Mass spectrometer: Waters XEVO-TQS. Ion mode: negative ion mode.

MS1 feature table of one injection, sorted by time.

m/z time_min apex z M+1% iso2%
295.817 5.74 6.8e6 - - -
294.536 5.74 6.6e6 - - -
295.945 5.74 5.4e6 - - -
295.625 5.74 5.2e6 - - -
61.571 5.74 5.1e6 - - -
296.137 5.74 4.5e6 - - -
295.689 5.74 4.4e6 - - -
61.507 5.74 4.2e6 - - -
296.201 5.74 4.0e6 - - -
295.881 5.74 3.8e6 - - -
295.753 5.74 3.6e6 - - -
296.073 5.74 3.5e6 - - -
223.333 5.74 3.0e6 - - -
296.329 5.74 2.9e6 - - -
296.457 5.74 2.8e6 - - -
296.521 5.74 2.6e6 - - -
305.037 5.74 2.3e6 - - -
212.447 5.74 2.3e6 - - -
205.275 5.74 2.2e6 - - -
304.973 5.74 2.2e6 - - -
295.433 5.78 9.3e6 - - -
205.723 5.78 5.2e6 - - -
203.866 5.78 3.9e6 - - -
304.717 5.78 3.7e6 - - -
316.947 5.78 3.6e6 - - -
296.009 5.78 3.3e6 - - -
313.361 5.78 3.2e6 - - -
137.972 5.78 3.1e6 - - -
316.755 5.78 3.1e6 - - -
766.003 5.78 2.9e6 - - -
766.963 5.78 2.6e6 - - -
137.908 5.78 2.5e6 - - -
810.495 5.78 2.4e6 - - -
138.100 5.78 2.2e6 - - -
316.691 5.78 2.2e6 - - -
305.165 5.78 2.2e6 - - -
61.763 5.81 6.7e6 - - -
62.019 5.81 6.0e6 - - -
137.204 5.81 3.1e6 - - -
834.374 5.81 2.9e6 - - -
